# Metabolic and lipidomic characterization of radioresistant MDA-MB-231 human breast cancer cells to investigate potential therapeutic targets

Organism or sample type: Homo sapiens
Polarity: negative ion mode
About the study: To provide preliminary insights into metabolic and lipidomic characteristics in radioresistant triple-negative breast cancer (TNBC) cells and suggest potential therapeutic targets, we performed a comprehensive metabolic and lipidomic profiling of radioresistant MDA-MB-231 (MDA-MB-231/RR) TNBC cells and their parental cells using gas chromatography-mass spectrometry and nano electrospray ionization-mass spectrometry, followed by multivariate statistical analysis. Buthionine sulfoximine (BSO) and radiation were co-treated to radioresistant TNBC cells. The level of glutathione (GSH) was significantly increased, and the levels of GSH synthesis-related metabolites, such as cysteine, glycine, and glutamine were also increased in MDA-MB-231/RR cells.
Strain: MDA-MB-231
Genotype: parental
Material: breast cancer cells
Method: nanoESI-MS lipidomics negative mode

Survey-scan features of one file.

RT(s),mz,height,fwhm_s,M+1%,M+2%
1,819.0,2.0e3,1,-,-
1,580.9,2.1e3,1,-,-
1,557.4,2.5e3,2,-,-
1,533.4,2.0e3,1,-,-
1,639.3,1.9e3,2,-,-
2,539.3,3.8e3,1,-,-
2,1041.2,2.1e3,7,-,-
2,616.2,4.0e3,1,-,-
2,834.5,3.3e3,5,-,-
2,596.6,3.1e3,1,-,-
2,510.0,2.5e3,6,-,-
2,776.9,2.0e3,1,71,-
2,747.8,3.9e3,1,-,-
2,534.1,2.8e3,7,-,-
2,550.9,2.6e3,12,-,-
2,618.0,2.4e3,5,-,-
2,785.4,4.6e3,2,-,-
2,599.8,2.8e3,3,-,-
2,551.4,2.6e3,6,-,-
2,805.3,2.3e3,2,-,-
2,759.7,4.4e3,2,-,-
2,534.3,4.4e3,5,-,-
2,593.4,3.0e3,6,-,-
2,862.6,2.1e3,6,-,-
2,509.3,4.4e3,2,-,-
2,579.0,2.6e3,3,-,-
3,550.1,3.8e3,10,-,-
3,789.7,3.3e3,1,-,-
3,883.6,2.1e3,4,-,-
3,615.4,2.8e3,1,-,-
3,649.0,1.8e3,3,-,-
3,759.6,4.0e3,3,-,-
3,575.5,2.2e3,4,-,-
3,1064.3,1.9e3,6,-,-
3,507.4,1.9e3,2,-,-
3,766.5,1.8e3,4,-,-
3,666.2,1.8e3,3,-,-
3,748.6,4.5e3,2,-,-
3,630.4,2.3e3,5,-,-
3,600.4,2.3e3,1,58,-
3,540.2,2.8e3,4,-,-
3,619.4,1.8e3,2,-,-
3,511.1,4.7e3,5,-,-
3,1041.5,1.9e3,5,-,-
3,1086.7,1.9e3,5,-,-
3,631.2,1.9e3,2,-,-
3,1062.0,2.1e3,4,89,-
3,838.5,2.1e3,3,-,-
3,836.2,1.9e3,3,-,-
3,620.3,1.9e3,8,-,-
4,595.5,3.4e3,1,-,-
4,887.1,2.6e3,1,-,-
4,593.0,2.6e3,5,-,-
4,719.5,2.3e3,3,-,-
4,812.3,2.0e3,16,-,-
4,764.5,2.0e3,7,-,-
4,534.5,3.9e3,1,-,-
4,778.5,2.2e3,1,-,-
4,616.7,2.8e3,2,63,-
4,1041.6,2.2e3,6,-,-
4,605.8,2.0e3,1,-,-
4,612.0,4.6e3,3,-,-
4,835.8,3.7e3,3,-,-
4,581.0,3.1e3,16,-,-
4,597.2,2.8e3,8,-,-
4,819.5,2.6e3,5,-,-
4,569.1,2.3e3,9,-,-
4,633.8,2.3e3,8,-,-
4,644.2,1.9e3,8,-,-
4,538.2,4.8e3,3,-,-
4,886.6,4.5e3,5,87,-
4,1040.0,2.7e3,3,-,-
4,614.9,2.3e3,8,-,-
4,834.1,2.2e3,7,-,-
4,615.3,2.7e3,6,-,-
4,592.4,3.3e3,5,-,-
4,556.4,2.7e3,5,-,-
4,774.5,2.3e3,6,-,-
4,598.4,2.2e3,4,-,-
4,626.2,2.1e3,7,-,-
4,636.9,1.9e3,8,-,-
4,508.6,3.4e3,5,-,-
4,642.2,2.3e3,5,-,-
5,577.9,4.6e3,2,-,-
5,759.6,4.3e3,7,-,-
5,614.3,3.5e3,4,-,-
5,835.3,3.0e3,1,-,-
5,888.8,2.8e3,1,77,-
5,593.1,2.6e3,5,-,-
5,816.4,2.0e3,8,-,-
5,1089.4,2.0e3,3,-,-
5,811.5,1.8e3,5,-,-
5,790.5,3.8e3,7,65,-
5,1067.7,2.0e3,7,-,-
5,864.7,2.9e3,6,-,-
5,569.5,2.2e3,3,-,-
5,748.5,4.1e3,2,-,-
5,576.0,3.2e3,6,-,-
5,607.7,3.0e3,3,-,-
5,1070.7,2.1e3,1,-,-
